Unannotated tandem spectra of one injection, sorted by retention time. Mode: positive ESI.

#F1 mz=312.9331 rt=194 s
	pico 121.083 intens. 47
	pico 204.017 intens. 39
	pico 212.922 intens. 39
	pico 228.206 intens. 41
	pico 232.150 intens. 39
	pico 276.909 intens. 80
	pico 277.859 intens. 39
	pico 293.030 intens. 46
	pico 294.913 intens. 100
	pico 312.935 intens. 75

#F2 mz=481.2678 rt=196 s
	pico 112.114 intens. 83
	pico 143.117 intens. 93
	pico 184.078 intens. 88
	pico 219.104 intens. 87
	pico 228.137 intens. 90
	pico 272.012 intens. 80
	pico 302.243 intens. 93
	pico 348.903 intens. 97
	pico 360.104 intens. 88
	pico 438.817 intens. 100

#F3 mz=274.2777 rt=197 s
	pico 128.946 intens. 46
	pico 134.938 intens. 67
	pico 193.016 intens. 46
	pico 197.967 intens. 45
	pico 198.934 intens. 100
	pico 199.994 intens. 44
	pico 213.918 intens. 44
	pico 216.941 intens. 46
	pico 234.950 intens. 90
	pico 260.910 intens. 63

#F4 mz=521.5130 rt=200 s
	pico 111.085 intens. 84
	pico 159.091 intens. 81
	pico 181.108 intens. 79
	pico 229.120 intens. 87
	pico 289.091 intens. 94
	pico 363.380 intens. 90
	pico 390.358 intens. 82
	pico 417.338 intens. 100
	pico 428.834 intens. 84
	pico 513.231 intens. 94

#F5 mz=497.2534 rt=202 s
	pico 129.102 intens. 76
	pico 156.073 intens. 57
	pico 222.136 intens. 52
	pico 333.129 intens. 55
	pico 376.183 intens. 100
	pico 398.713 intens. 50
	pico 400.093 intens. 57
	pico 440.936 intens. 50
	pico 472.845 intens. 60
	pico 473.457 intens. 56

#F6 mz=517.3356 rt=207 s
	pico 129.101 intens. 11
	pico 130.068 intens. 15
	pico 137.055 intens. 10
	pico 213.157 intens. 14
	pico 215.019 intens. 15
	pico 215.116 intens. 99
	pico 216.127 intens. 12
	pico 286.189 intens. 100
	pico 287.142 intens. 12
	pico 287.193 intens. 52

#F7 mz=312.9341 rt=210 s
	pico 131.003 intens. 49
	pico 200.887 intens. 48
	pico 239.936 intens. 52
	pico 245.065 intens. 51
	pico 258.897 intens. 91
	pico 273.921 intens. 50
	pico 276.905 intens. 86
	pico 294.917 intens. 100
	pico 296.924 intens. 71
	pico 312.930 intens. 80

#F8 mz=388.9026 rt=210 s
	pico 205.132 intens. 100
	pico 206.136 intens. 28
	pico 260.068 intens. 34
	pico 272.107 intens. 32
	pico 276.918 intens. 30
	pico 332.849 intens. 28
	pico 336.871 intens. 33
	pico 346.889 intens. 29
	pico 359.161 intens. 36
	pico 361.849 intens. 29

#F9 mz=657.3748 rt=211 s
	pico 171.184 intens. 27
	pico 396.230 intens. 22
	pico 471.886 intens. 22
	pico 491.786 intens. 24
	pico 494.718 intens. 24
	pico 527.001 intens. 29
	pico 538.325 intens. 24
	pico 545.293 intens. 22
	pico 574.240 intens. 22
	pico 657.370 intens. 100

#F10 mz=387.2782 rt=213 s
	pico 118.077 intens. 19
	pico 128.003 intens. 22
	pico 142.034 intens. 19
	pico 178.117 intens. 20
	pico 188.074 intens. 23
	pico 205.131 intens. 100
	pico 206.136 intens. 20
	pico 319.373 intens. 22
	pico 365.909 intens. 28
	pico 368.899 intens. 23

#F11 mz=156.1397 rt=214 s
	pico 90.951 intens. 56
	pico 106.968 intens. 54
	pico 115.968 intens. 100
	pico 116.971 intens. 49
	pico 124.975 intens. 47
	pico 128.912 intens. 48
	pico 133.980 intens. 84
	pico 138.976 intens. 42
	pico 140.950 intens. 41
	pico 142.985 intens. 63

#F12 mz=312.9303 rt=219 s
	pico 205.010 intens. 41
	pico 214.927 intens. 40
	pico 247.906 intens. 41
	pico 258.895 intens. 100
	pico 261.041 intens. 46
	pico 269.914 intens. 45
	pico 277.916 intens. 39
	pico 278.908 intens. 76
	pico 294.920 intens. 95
	pico 312.931 intens. 39

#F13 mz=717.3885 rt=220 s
	pico 293.132 intens. 73
	pico 417.227 intens. 95
	pico 486.818 intens. 100
	pico 511.285 intens. 75
	pico 515.273 intens. 86
	pico 555.304 intens. 52
	pico 555.336 intens. 54
	pico 563.316 intens. 52
	pico 595.743 intens. 68
	pico 714.831 intens. 59

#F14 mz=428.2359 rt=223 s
	pico 132.108 intens. 16
	pico 157.175 intens. 15
	pico 279.040 intens. 14
	pico 313.905 intens. 15
	pico 320.383 intens. 14
	pico 339.882 intens. 15
	pico 360.861 intens. 14
	pico 362.136 intens. 14
	pico 382.934 intens. 15
	pico 428.229 intens. 100

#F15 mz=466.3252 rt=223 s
	pico 130.113 intens. 45
	pico 133.089 intens. 50
	pico 161.133 intens. 46
	pico 239.153 intens. 47
	pico 268.190 intens. 50
	pico 342.236 intens. 48
	pico 359.887 intens. 67
	pico 361.202 intens. 50
	pico 414.289 intens. 50
	pico 428.843 intens. 100

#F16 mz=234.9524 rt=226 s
	pico 97.989 intens. 41
	pico 139.004 intens. 43
	pico 152.073 intens. 47
	pico 156.956 intens. 45
	pico 169.049 intens. 43
	pico 192.980 intens. 43
	pico 198.932 intens. 55
	pico 216.940 intens. 64
	pico 217.943 intens. 41
	pico 234.952 intens. 100

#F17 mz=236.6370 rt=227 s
	pico 112.992 intens. 45
	pico 142.079 intens. 42
	pico 170.004 intens. 48
	pico 174.970 intens. 57
	pico 186.183 intens. 43
	pico 188.140 intens. 49
	pico 198.926 intens. 66
	pico 215.130 intens. 52
	pico 216.934 intens. 80
	pico 234.950 intens. 100

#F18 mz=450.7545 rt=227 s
	pico 235.111 intens. 56
	pico 330.148 intens. 62
	pico 347.905 intens. 65
	pico 359.960 intens. 54
	pico 377.864 intens. 58
	pico 386.230 intens. 80
	pico 390.849 intens. 72
	pico 391.376 intens. 73
	pico 412.284 intens. 100
	pico 444.212 intens. 63

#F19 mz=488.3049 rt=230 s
	pico 129.070 intens. 29
	pico 228.163 intens. 32
	pico 270.187 intens. 29
	pico 295.209 intens. 30
	pico 321.880 intens. 30
	pico 334.364 intens. 30
	pico 375.355 intens. 33
	pico 394.833 intens. 31
	pico 471.303 intens. 39
	pico 488.302 intens. 100

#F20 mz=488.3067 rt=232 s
	pico 180.100 intens. 44
	pico 262.092 intens. 43
	pico 268.168 intens. 49
	pico 293.905 intens. 50
	pico 335.776 intens. 59
	pico 342.225 intens. 51
	pico 404.792 intens. 46
	pico 410.180 intens. 51
	pico 428.851 intens. 100
	pico 447.855 intens. 52

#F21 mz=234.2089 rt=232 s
	pico 105.033 intens. 32
	pico 120.952 intens. 24
	pico 168.925 intens. 25
	pico 173.968 intens. 24
	pico 186.184 intens. 100
	pico 186.229 intens. 31
	pico 187.186 intens. 67
	pico 196.940 intens. 26
	pico 200.949 intens. 32
	pico 216.926 intens. 28

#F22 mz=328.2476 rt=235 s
	pico 135.968 intens. 51
	pico 144.082 intens. 54
	pico 224.990 intens. 64
	pico 244.094 intens. 57
	pico 258.930 intens. 57
	pico 262.923 intens. 53
	pico 279.928 intens. 54
	pico 281.901 intens. 71
	pico 284.214 intens. 54
	pico 328.250 intens. 100

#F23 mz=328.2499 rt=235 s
	pico 103.055 intens. 22
	pico 212.049 intens. 23
	pico 224.894 intens. 31
	pico 234.955 intens. 22
	pico 261.851 intens. 23
	pico 266.889 intens. 26
	pico 270.881 intens. 30
	pico 270.917 intens. 28
	pico 290.895 intens. 22
	pico 328.249 intens. 100

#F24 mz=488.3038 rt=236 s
	pico 137.064 intens. 50
	pico 167.091 intens. 47
	pico 304.289 intens. 54
	pico 326.874 intens. 51
	pico 361.176 intens. 50
	pico 370.883 intens. 51
	pico 410.857 intens. 54
	pico 428.853 intens. 75
	pico 446.862 intens. 67
	pico 488.299 intens. 100

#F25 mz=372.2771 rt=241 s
	pico 113.066 intens. 31
	pico 159.119 intens. 35
	pico 201.161 intens. 33
	pico 276.892 intens. 42
	pico 293.353 intens. 41
	pico 297.250 intens. 34
	pico 316.260 intens. 34
	pico 322.895 intens. 34
	pico 354.884 intens. 100
	pico 356.944 intens. 46

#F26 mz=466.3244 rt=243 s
	pico 188.145 intens. 61
	pico 209.133 intens. 65
	pico 227.146 intens. 86
	pico 227.170 intens. 67
	pico 227.191 intens. 60
	pico 311.377 intens. 62
	pico 337.252 intens. 100
	pico 365.821 intens. 61
	pico 370.888 intens. 61
	pico 428.838 intens. 86

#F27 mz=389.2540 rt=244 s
	pico 175.080 intens. 47
	pico 186.066 intens. 39
	pico 254.907 intens. 42
	pico 280.135 intens. 54
	pico 304.864 intens. 50
	pico 328.891 intens. 53
	pico 330.874 intens. 47
	pico 334.852 intens. 42
	pico 352.873 intens. 48
	pico 389.253 intens. 100

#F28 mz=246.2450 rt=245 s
	pico 102.093 intens. 100
	pico 117.941 intens. 56
	pico 134.945 intens. 61
	pico 180.937 intens. 54
	pico 196.954 intens. 53
	pico 228.234 intens. 67
	pico 230.930 intens. 58
	pico 232.929 intens. 55
	pico 239.926 intens. 67
	pico 246.249 intens. 82

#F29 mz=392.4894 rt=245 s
	pico 132.099 intens. 66
	pico 149.026 intens. 64
	pico 196.979 intens. 100
	pico 231.016 intens. 62
	pico 278.874 intens. 66
	pico 328.314 intens. 94
	pico 336.873 intens. 60
	pico 338.377 intens. 70
	pico 374.930 intens. 87
	pico 377.937 intens. 61

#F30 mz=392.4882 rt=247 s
	pico 149.023 intens. 53
	pico 189.131 intens. 34
	pico 230.011 intens. 36
	pico 231.017 intens. 100
	pico 232.016 intens. 35
	pico 250.937 intens. 41
	pico 308.908 intens. 31
	pico 316.091 intens. 32
	pico 321.946 intens. 55
	pico 329.884 intens. 34

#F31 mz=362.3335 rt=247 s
	pico 98.977 intens. 32
	pico 136.098 intens. 41
	pico 231.057 intens. 32
	pico 238.268 intens. 39
	pico 256.265 intens. 43
	pico 287.715 intens. 33
	pico 300.292 intens. 100
	pico 301.284 intens. 48
	pico 323.954 intens. 38
	pico 337.916 intens. 39

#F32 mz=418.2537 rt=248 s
	pico 135.056 intens. 56
	pico 182.079 intens. 100
	pico 221.128 intens. 38
	pico 227.173 intens. 73
	pico 249.192 intens. 56
	pico 282.848 intens. 36
	pico 288.955 intens. 38
	pico 311.058 intens. 41
	pico 339.116 intens. 42
	pico 416.312 intens. 56

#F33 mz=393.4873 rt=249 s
	pico 222.999 intens. 38
	pico 231.017 intens. 100
	pico 278.883 intens. 51
	pico 293.186 intens. 41
	pico 322.933 intens. 47
	pico 323.933 intens. 88
	pico 324.352 intens. 42
	pico 329.317 intens. 38
	pico 352.923 intens. 39
	pico 373.950 intens. 46

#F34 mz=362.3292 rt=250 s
	pico 121.096 intens. 30
	pico 146.121 intens. 31
	pico 147.084 intens. 34
	pico 255.879 intens. 35
	pico 256.259 intens. 48
	pico 268.898 intens. 36
	pico 281.908 intens. 30
	pico 288.897 intens. 30
	pico 300.288 intens. 100
	pico 350.867 intens. 34

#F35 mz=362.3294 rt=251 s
	pico 160.119 intens. 30
	pico 233.913 intens. 35
	pico 234.032 intens. 35
	pico 277.991 intens. 33
	pico 289.980 intens. 36
	pico 290.895 intens. 29
	pico 300.287 intens. 100
	pico 323.868 intens. 36
	pico 328.385 intens. 30
	pico 340.388 intens. 32

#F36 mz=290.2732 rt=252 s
	pico 98.972 intens. 26
	pico 102.088 intens. 26
	pico 106.084 intens. 27
	pico 107.090 intens. 24
	pico 201.948 intens. 29
	pico 212.917 intens. 25
	pico 225.935 intens. 28
	pico 228.230 intens. 100
	pico 260.912 intens. 24
	pico 269.921 intens. 29

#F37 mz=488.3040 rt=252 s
	pico 105.086 intens. 19
	pico 167.001 intens. 19
	pico 296.266 intens. 18
	pico 299.162 intens. 19
	pico 327.886 intens. 22
	pico 330.256 intens. 23
	pico 340.164 intens. 18
	pico 398.855 intens. 23
	pico 470.288 intens. 29
	pico 488.301 intens. 100

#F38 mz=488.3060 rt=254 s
	pico 121.037 intens. 14
	pico 139.058 intens. 15
	pico 201.118 intens. 14
	pico 216.990 intens. 17
	pico 316.851 intens. 15
	pico 336.134 intens. 14
	pico 372.286 intens. 15
	pico 398.840 intens. 17
	pico 423.114 intens. 16
	pico 488.299 intens. 100

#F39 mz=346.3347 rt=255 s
	pico 119.082 intens. 28
	pico 143.076 intens. 30
	pico 212.142 intens. 26
	pico 271.038 intens. 23
	pico 273.085 intens. 23
	pico 284.295 intens. 100
	pico 284.331 intens. 32
	pico 285.300 intens. 31
	pico 323.925 intens. 28
	pico 346.334 intens. 28

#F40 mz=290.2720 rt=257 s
	pico 49.011 intens. 32
	pico 105.076 intens. 37
	pico 106.084 intens. 64
	pico 122.083 intens. 36
	pico 165.054 intens. 37
	pico 181.041 intens. 42
	pico 214.865 intens. 41
	pico 228.228 intens. 100
	pico 228.928 intens. 36
	pico 260.921 intens. 40

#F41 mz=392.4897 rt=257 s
	pico 196.982 intens. 18
	pico 230.017 intens. 36
	pico 231.016 intens. 100
	pico 232.016 intens. 56
	pico 321.944 intens. 36
	pico 323.943 intens. 57
	pico 347.392 intens. 18
	pico 355.885 intens. 17
	pico 389.949 intens. 25
	pico 390.352 intens. 24

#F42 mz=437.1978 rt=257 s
	pico 101.877 intens. 60
	pico 104.092 intens. 58
	pico 110.060 intens. 55
	pico 189.148 intens. 52
	pico 210.015 intens. 64
	pico 226.003 intens. 66
	pico 252.202 intens. 53
	pico 275.893 intens. 52
	pico 360.874 intens. 94
	pico 437.196 intens. 100

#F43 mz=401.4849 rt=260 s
	pico 151.074 intens. 58
	pico 225.115 intens. 55
	pico 229.014 intens. 62
	pico 230.019 intens. 71
	pico 231.017 intens. 100
	pico 239.011 intens. 90
	pico 288.127 intens. 55
	pico 290.187 intens. 57
	pico 317.932 intens. 55
	pico 399.272 intens. 70

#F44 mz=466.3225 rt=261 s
	pico 173.132 intens. 51
	pico 197.132 intens. 41
	pico 199.145 intens. 35
	pico 227.175 intens. 44
	pico 295.201 intens. 54
	pico 295.242 intens. 40
	pico 319.239 intens. 34
	pico 320.242 intens. 55
	pico 337.251 intens. 81
	pico 412.281 intens. 100

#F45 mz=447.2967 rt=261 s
	pico 113.057 intens. 12
	pico 315.840 intens. 14
	pico 319.253 intens. 13
	pico 330.856 intens. 13
	pico 341.387 intens. 18
	pico 351.822 intens. 12
	pico 368.882 intens. 15
	pico 389.850 intens. 13
	pico 431.237 intens. 13
	pico 447.292 intens. 100

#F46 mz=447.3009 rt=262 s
	pico 158.092 intens. 75
	pico 177.984 intens. 80
	pico 251.905 intens. 100
	pico 253.082 intens. 64
	pico 272.927 intens. 100
	pico 311.883 intens. 86
	pico 332.911 intens. 95
	pico 342.929 intens. 66
	pico 346.859 intens. 67
	pico 350.294 intens. 73

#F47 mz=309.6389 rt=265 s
	pico 146.930 intens. 70
	pico 186.903 intens. 100
	pico 213.045 intens. 74
	pico 222.957 intens. 79
	pico 251.111 intens. 90
	pico 292.312 intens. 77
	pico 293.224 intens. 73
	pico 294.923 intens. 100
	pico 299.903 intens. 87
	pico 301.928 intens. 70

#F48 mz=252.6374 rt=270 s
	pico 115.013 intens. 28
	pico 137.097 intens. 32
	pico 140.920 intens. 28
	pico 172.932 intens. 38
	pico 174.098 intens. 29
	pico 198.926 intens. 70
	pico 198.955 intens. 33
	pico 216.939 intens. 40
	pico 217.927 intens. 32
	pico 234.952 intens. 100

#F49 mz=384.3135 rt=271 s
	pico 121.103 intens. 74
	pico 154.076 intens. 86
	pico 205.158 intens. 82
	pico 230.993 intens. 100
	pico 254.142 intens. 89
	pico 269.926 intens. 76
	pico 282.871 intens. 82
	pico 296.198 intens. 74
	pico 327.893 intens. 73
	pico 362.194 intens. 79

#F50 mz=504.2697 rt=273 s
	pico 199.028 intens. 42
	pico 231.090 intens. 31
	pico 324.287 intens. 33
	pico 342.873 intens. 32
	pico 350.867 intens. 33
	pico 391.064 intens. 38
	pico 408.836 intens. 32
	pico 418.007 intens. 34
	pico 448.822 intens. 38
	pico 504.264 intens. 100

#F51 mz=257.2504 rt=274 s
	pico 118.073 intens. 48
	pico 120.976 intens. 49
	pico 167.037 intens. 47
	pico 174.928 intens. 50
	pico 190.073 intens. 54
	pico 216.935 intens. 64
	pico 234.945 intens. 75
	pico 236.946 intens. 100
	pico 243.122 intens. 50
	pico 254.960 intens. 50

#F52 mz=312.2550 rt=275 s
	pico 184.196 intens. 52
	pico 214.113 intens. 48
	pico 222.945 intens. 48
	pico 224.904 intens. 45
	pico 239.252 intens. 45
	pico 252.278 intens. 49
	pico 258.895 intens. 56
	pico 276.911 intens. 100
	pico 291.914 intens. 45
	pico 294.918 intens. 87

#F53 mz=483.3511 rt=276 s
	pico 159.116 intens. 47
	pico 227.145 intens. 57
	pico 265.183 intens. 43
	pico 295.206 intens. 45
	pico 295.228 intens. 44
	pico 302.841 intens. 43
	pico 309.257 intens. 44
	pico 402.083 intens. 47
	pico 412.276 intens. 100
	pico 428.858 intens. 53

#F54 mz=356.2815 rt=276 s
	pico 143.031 intens. 79
	pico 218.128 intens. 81
	pico 245.043 intens. 79
	pico 252.977 intens. 90
	pico 253.154 intens. 86
	pico 260.921 intens. 98
	pico 266.941 intens. 100
	pico 268.940 intens. 85
	pico 295.192 intens. 90
	pico 306.866 intens. 83

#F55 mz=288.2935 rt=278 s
	pico 106.086 intens. 51
	pico 118.082 intens. 46
	pico 142.050 intens. 38
	pico 147.125 intens. 52
	pico 218.930 intens. 37
	pico 221.935 intens. 44
	pico 228.233 intens. 40
	pico 242.252 intens. 100
	pico 242.945 intens. 41
	pico 282.079 intens. 72

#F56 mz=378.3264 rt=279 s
	pico 132.102 intens. 36
	pico 133.107 intens. 22
	pico 146.117 intens. 39
	pico 154.074 intens. 24
	pico 210.225 intens. 24
	pico 226.748 intens. 26
	pico 272.256 intens. 100
	pico 273.260 intens. 51
	pico 311.882 intens. 24
	pico 316.282 intens. 36

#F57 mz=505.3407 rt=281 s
	pico 47.014 intens. 7
	pico 146.104 intens. 7
	pico 152.948 intens. 9
	pico 236.130 intens. 7
	pico 254.079 intens. 9
	pico 360.390 intens. 7
	pico 417.939 intens. 8
	pico 450.847 intens. 7
	pico 467.356 intens. 7
	pico 505.335 intens. 100

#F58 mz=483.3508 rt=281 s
	pico 227.142 intens. 36
	pico 237.165 intens. 25
	pico 241.160 intens. 35
	pico 279.197 intens. 26
	pico 296.068 intens. 27
	pico 298.166 intens. 26
	pico 337.255 intens. 64
	pico 391.368 intens. 27
	pico 412.284 intens. 100
	pico 440.218 intens. 26

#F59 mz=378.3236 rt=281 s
	pico 95.087 intens. 49
	pico 206.119 intens. 53
	pico 206.977 intens. 55
	pico 220.130 intens. 43
	pico 228.230 intens. 60
	pico 267.104 intens. 48
	pico 272.259 intens. 100
	pico 286.270 intens. 63
	pico 298.915 intens. 42
	pico 324.900 intens. 54

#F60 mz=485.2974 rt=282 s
	pico 319.244 intens. 51
	pico 337.254 intens. 63
	pico 410.064 intens. 30
	pico 412.285 intens. 100
	pico 413.297 intens. 44
	pico 414.286 intens. 43
	pico 430.300 intens. 81
	pico 431.301 intens. 52
	pico 448.319 intens. 30
	pico 466.308 intens. 55

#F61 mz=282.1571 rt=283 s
	pico 119.083 intens. 46
	pico 173.081 intens. 46
	pico 188.080 intens. 48
	pico 197.904 intens. 46
	pico 226.122 intens. 44
	pico 239.973 intens. 47
	pico 242.952 intens. 44
	pico 244.135 intens. 100
	pico 254.187 intens. 47
	pico 280.241 intens. 49

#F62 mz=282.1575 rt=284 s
	pico 154.964 intens. 27
	pico 176.079 intens. 29
	pico 197.108 intens. 30
	pico 201.107 intens. 28
	pico 220.103 intens. 31
	pico 221.119 intens. 44
	pico 222.117 intens. 31
	pico 235.129 intens. 31
	pico 244.129 intens. 100
	pico 257.080 intens. 32

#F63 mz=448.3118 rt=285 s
	pico 121.104 intens. 41
	pico 187.145 intens. 50
	pico 212.147 intens. 36
	pico 227.142 intens. 72
	pico 227.181 intens. 61
	pico 253.192 intens. 36
	pico 319.240 intens. 55
	pico 337.247 intens. 100
	pico 412.286 intens. 56
	pico 413.290 intens. 58

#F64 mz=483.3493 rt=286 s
	pico 103.057 intens. 28
	pico 199.155 intens. 32
	pico 209.140 intens. 27
	pico 228.180 intens. 40
	pico 241.199 intens. 33
	pico 290.194 intens. 28
	pico 319.246 intens. 40
	pico 337.251 intens. 79
	pico 412.286 intens. 100
	pico 413.277 intens. 29

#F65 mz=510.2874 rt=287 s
	pico 168.057 intens. 100
	pico 230.915 intens. 76
	pico 336.050 intens. 76
	pico 376.065 intens. 82
	pico 413.959 intens. 87
	pico 417.179 intens. 92
	pico 426.156 intens. 82
	pico 433.260 intens. 87
	pico 438.254 intens. 77
	pico 463.859 intens. 77

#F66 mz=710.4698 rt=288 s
	pico 286.980 intens. 9
	pico 356.899 intens. 9
	pico 399.360 intens. 10
	pico 436.166 intens. 11
	pico 437.192 intens. 100
	pico 437.467 intens. 9
	pico 438.197 intens. 32
	pico 450.400 intens. 10
	pico 574.269 intens. 9
	pico 594.811 intens. 9

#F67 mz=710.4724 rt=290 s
	pico 295.178 intens. 11
	pico 302.180 intens. 10
	pico 388.747 intens. 15
	pico 437.193 intens. 100
	pico 438.198 intens. 23
	pico 483.554 intens. 11
	pico 498.459 intens. 12
	pico 508.765 intens. 10
	pico 526.362 intens. 11
	pico 627.112 intens. 11

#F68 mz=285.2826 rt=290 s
	pico 73.908 intens. 71
	pico 110.973 intens. 73
	pico 159.116 intens. 76
	pico 168.875 intens. 67
	pico 183.064 intens. 65
	pico 201.074 intens. 100
	pico 226.909 intens. 68
	pico 244.930 intens. 67
	pico 251.915 intens. 68
	pico 262.956 intens. 83

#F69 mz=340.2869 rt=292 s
	pico 131.000 intens. 77
	pico 209.131 intens. 62
	pico 221.934 intens. 100
	pico 224.921 intens. 70
	pico 225.937 intens. 83
	pico 241.203 intens. 71
	pico 246.911 intens. 71
	pico 282.142 intens. 65
	pico 294.891 intens. 70
	pico 311.875 intens. 82

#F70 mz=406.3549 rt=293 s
	pico 121.100 intens. 28
	pico 143.088 intens. 28
	pico 216.015 intens. 33
	pico 228.148 intens. 31
	pico 331.392 intens. 33
	pico 340.406 intens. 27
	pico 346.896 intens. 32
	pico 385.033 intens. 32
	pico 396.876 intens. 31
	pico 406.351 intens. 100

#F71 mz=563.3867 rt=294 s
	pico 104.105 intens. 88
	pico 149.107 intens. 48
	pico 183.948 intens. 43
	pico 184.075 intens. 100
	pico 320.391 intens. 41
	pico 324.874 intens. 41
	pico 348.323 intens. 42
	pico 410.852 intens. 41
	pico 414.384 intens. 41
	pico 440.284 intens. 43

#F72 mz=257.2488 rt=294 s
	pico 116.937 intens. 42
	pico 180.923 intens. 46
	pico 184.969 intens. 59
	pico 210.107 intens. 41
	pico 216.929 intens. 41
	pico 218.936 intens. 77
	pico 234.943 intens. 62
	pico 235.934 intens. 45
	pico 236.941 intens. 100
	pico 239.941 intens. 47

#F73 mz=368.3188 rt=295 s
	pico 106.085 intens. 87
	pico 178.117 intens. 69
	pico 226.212 intens. 69
	pico 258.111 intens. 100
	pico 261.899 intens. 81
	pico 283.882 intens. 71
	pico 284.908 intens. 86
	pico 294.891 intens. 84
	pico 341.229 intens. 84
	pico 352.315 intens. 84

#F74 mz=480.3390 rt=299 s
	pico 183.113 intens. 57
	pico 215.137 intens. 88
	pico 223.998 intens. 43
	pico 289.056 intens. 44
	pico 318.908 intens. 44
	pico 319.238 intens. 63
	pico 322.312 intens. 44
	pico 337.250 intens. 100
	pico 343.820 intens. 51
	pico 403.412 intens. 44

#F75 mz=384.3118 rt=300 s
	pico 95.085 intens. 13
	pico 270.181 intens. 13
	pico 273.963 intens. 15
	pico 274.939 intens. 17
	pico 278.014 intens. 17
	pico 286.909 intens. 14
	pico 311.879 intens. 15
	pico 331.218 intens. 29
	pico 352.381 intens. 19
	pico 384.307 intens. 100

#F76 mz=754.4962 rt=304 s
	pico 177.038 intens. 14
	pico 189.005 intens. 16
	pico 340.282 intens. 100
	pico 341.291 intens. 56
	pico 347.882 intens. 15
	pico 392.281 intens. 16
	pico 437.193 intens. 24
	pico 461.467 intens. 15
	pico 512.982 intens. 17
	pico 549.887 intens. 15

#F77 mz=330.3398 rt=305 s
	pico 146.027 intens. 48
	pico 150.115 intens. 60
	pico 195.942 intens. 55
	pico 219.088 intens. 50
	pico 235.007 intens. 48
	pico 242.927 intens. 46
	pico 260.938 intens. 45
	pico 290.897 intens. 53
	pico 312.318 intens. 100
	pico 322.231 intens. 46

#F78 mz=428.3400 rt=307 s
	pico 130.048 intens. 100
	pico 135.089 intens. 87
	pico 243.206 intens. 78
	pico 257.185 intens. 87
	pico 267.282 intens. 85
	pico 291.082 intens. 78
	pico 350.878 intens. 88
	pico 351.199 intens. 78
	pico 355.251 intens. 82
	pico 385.870 intens. 95

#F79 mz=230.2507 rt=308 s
	pico 128.138 intens. 46
	pico 141.068 intens. 49
	pico 150.952 intens. 46
	pico 168.922 intens. 48
	pico 175.981 intens. 48
	pico 184.205 intens. 51
	pico 185.963 intens. 51
	pico 212.238 intens. 74
	pico 213.237 intens. 100
	pico 230.249 intens. 56

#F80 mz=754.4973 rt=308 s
	pico 176.827 intens. 7
	pico 306.970 intens. 7
	pico 308.086 intens. 7
	pico 340.280 intens. 100
	pico 341.285 intens. 26
	pico 355.127 intens. 6
	pico 437.190 intens. 27
	pico 438.196 intens. 10
	pico 612.372 intens. 6
	pico 734.404 intens. 6

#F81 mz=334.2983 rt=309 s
	pico 132.106 intens. 37
	pico 139.011 intens. 33
	pico 146.030 intens. 28
	pico 150.125 intens. 28
	pico 242.247 intens. 100
	pico 270.279 intens. 35
	pico 286.275 intens. 66
	pico 296.879 intens. 30
	pico 301.216 intens. 29
	pico 312.927 intens. 35

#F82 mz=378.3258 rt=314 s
	pico 124.089 intens. 37
	pico 132.097 intens. 53
	pico 193.088 intens. 36
	pico 194.189 intens. 38
	pico 242.247 intens. 100
	pico 243.290 intens. 39
	pico 293.912 intens. 36
	pico 322.902 intens. 42
	pico 330.302 intens. 53
	pico 378.324 intens. 69

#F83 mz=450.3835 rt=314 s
	pico 134.093 intens. 19
	pico 224.105 intens. 17
	pico 292.060 intens. 16
	pico 300.284 intens. 18
	pico 325.158 intens. 18
	pico 337.386 intens. 16
	pico 341.225 intens. 25
	pico 344.313 intens. 100
	pico 345.328 intens. 30
	pico 346.316 intens. 18

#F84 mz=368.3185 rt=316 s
	pico 119.091 intens. 62
	pico 139.129 intens. 61
	pico 195.016 intens. 58
	pico 245.005 intens. 65
	pico 280.165 intens. 100
	pico 296.109 intens. 78
	pico 313.765 intens. 66
	pico 321.885 intens. 59
	pico 352.323 intens. 59
	pico 354.895 intens. 76

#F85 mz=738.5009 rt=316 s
	pico 115.037 intens. 8
	pico 246.084 intens. 7
	pico 275.774 intens. 7
	pico 436.158 intens. 7
	pico 437.194 intens. 100
	pico 438.197 intens. 34
	pico 439.197 intens. 16
	pico 440.719 intens. 7
	pico 483.756 intens. 7
	pico 591.943 intens. 9

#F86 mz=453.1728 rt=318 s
	pico 45.935 intens. 55
	pico 175.151 intens. 75
	pico 185.083 intens. 50
	pico 227.059 intens. 47
	pico 238.253 intens. 45
	pico 300.290 intens. 100
	pico 385.035 intens. 46
	pico 410.325 intens. 46
	pico 450.377 intens. 63
	pico 451.384 intens. 64

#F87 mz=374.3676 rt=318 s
	pico 102.088 intens. 36
	pico 105.031 intens. 32
	pico 134.947 intens. 38
	pico 222.912 intens. 35
	pico 236.990 intens. 33
	pico 300.902 intens. 32
	pico 312.324 intens. 100
	pico 313.324 intens. 56
	pico 354.337 intens. 49
	pico 355.340 intens. 32

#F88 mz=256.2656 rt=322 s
	pico 118.917 intens. 18
	pico 120.917 intens. 17
	pico 186.091 intens. 16
	pico 198.921 intens. 19
	pico 234.941 intens. 19
	pico 235.957 intens. 16
	pico 236.945 intens. 16
	pico 240.267 intens. 18
	pico 241.274 intens. 22
	pico 256.262 intens. 100

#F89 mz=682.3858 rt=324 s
	pico 286.099 intens. 42
	pico 297.246 intens. 54
	pico 337.115 intens. 44
	pico 397.292 intens. 43
	pico 528.331 intens. 45
	pico 547.309 intens. 54
	pico 565.323 intens. 93
	pico 584.340 intens. 42
	pico 679.460 intens. 51
	pico 682.378 intens. 100

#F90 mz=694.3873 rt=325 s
	pico 100.049 intens. 31
	pico 129.070 intens. 31
	pico 436.151 intens. 41
	pico 437.022 intens. 31
	pico 437.197 intens. 42
	pico 454.172 intens. 52
	pico 559.302 intens. 42
	pico 577.318 intens. 58
	pico 588.772 intens. 31
	pico 694.379 intens. 100

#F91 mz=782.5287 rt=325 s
	pico 253.720 intens. 13
	pico 367.177 intens. 12
	pico 368.311 intens. 100
	pico 369.314 intens. 39
	pico 437.190 intens. 34
	pico 540.255 intens. 12
	pico 552.347 intens. 13
	pico 578.384 intens. 14
	pico 646.890 intens. 13
	pico 682.432 intens. 20

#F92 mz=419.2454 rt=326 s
	pico 112.051 intens. 39
	pico 119.083 intens. 46
	pico 145.096 intens. 41
	pico 146.123 intens. 51
	pico 175.022 intens. 40
	pico 260.218 intens. 42
	pico 273.250 intens. 42
	pico 354.161 intens. 40
	pico 356.353 intens. 100
	pico 358.354 intens. 43

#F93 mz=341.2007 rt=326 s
	pico 107.054 intens. 43
	pico 109.075 intens. 43
	pico 119.071 intens. 39
	pico 157.095 intens. 40
	pico 163.111 intens. 100
	pico 164.112 intens. 65
	pico 205.104 intens. 42
	pico 207.042 intens. 42
	pico 267.123 intens. 56
	pico 290.912 intens. 39

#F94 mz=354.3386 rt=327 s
	pico 106.083 intens. 27
	pico 119.086 intens. 33
	pico 131.000 intens. 27
	pico 133.089 intens. 29
	pico 212.916 intens. 31
	pico 261.880 intens. 34
	pico 294.919 intens. 26
	pico 301.006 intens. 28
	pico 336.320 intens. 28
	pico 354.337 intens. 100

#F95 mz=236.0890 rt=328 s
	pico 139.002 intens. 39
	pico 145.101 intens. 40
	pico 150.134 intens. 48
	pico 153.024 intens. 40
	pico 173.070 intens. 41
	pico 177.031 intens. 41
	pico 191.036 intens. 43
	pico 198.932 intens. 100
	pico 199.076 intens. 44
	pico 215.055 intens. 40

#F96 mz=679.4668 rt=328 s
	pico 334.266 intens. 10
	pico 437.198 intens. 20
	pico 438.186 intens. 19
	pico 438.217 intens. 9
	pico 441.910 intens. 11
	pico 454.156 intens. 11
	pico 466.184 intens. 10
	pico 472.219 intens. 11
	pico 589.188 intens. 11
	pico 679.460 intens. 100

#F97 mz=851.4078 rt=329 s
	pico 184.070 intens. 6
	pico 395.771 intens. 6
	pico 410.503 intens. 4
	pico 437.192 intens. 100
	pico 437.250 intens. 4
	pico 437.273 intens. 9
	pico 437.389 intens. 4
	pico 438.195 intens. 44
	pico 439.192 intens. 12
	pico 689.189 intens. 6

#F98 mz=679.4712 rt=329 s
	pico 194.098 intens. 42
	pico 328.870 intens. 41
	pico 437.189 intens. 100
	pico 446.302 intens. 48
	pico 450.278 intens. 45
	pico 451.042 intens. 43
	pico 462.763 intens. 40
	pico 462.934 intens. 40
	pico 641.127 intens. 44
	pico 641.721 intens. 43

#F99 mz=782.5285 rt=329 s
	pico 177.031 intens. 12
	pico 303.129 intens. 11
	pico 368.311 intens. 100
	pico 369.311 intens. 14
	pico 370.318 intens. 22
	pico 372.306 intens. 15
	pico 437.194 intens. 51
	pico 438.206 intens. 32
	pico 632.444 intens. 12
	pico 700.698 intens. 13

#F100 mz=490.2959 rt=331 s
	pico 97.873 intens. 31
	pico 179.000 intens. 32
	pico 184.077 intens. 100
	pico 258.115 intens. 32
	pico 279.955 intens. 60
	pico 288.033 intens. 30
	pico 428.854 intens. 30
	pico 429.847 intens. 31
	pico 431.219 intens. 50
	pico 432.221 intens. 34

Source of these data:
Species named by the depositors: Bryozoan and Tunicates
MS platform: maXis
Preparation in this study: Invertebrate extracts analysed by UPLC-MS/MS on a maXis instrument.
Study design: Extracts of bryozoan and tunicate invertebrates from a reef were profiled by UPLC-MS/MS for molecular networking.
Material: invertebrate extract (bryozoan or tunicate)
Method: UPLC-MS/MS, maXis
Data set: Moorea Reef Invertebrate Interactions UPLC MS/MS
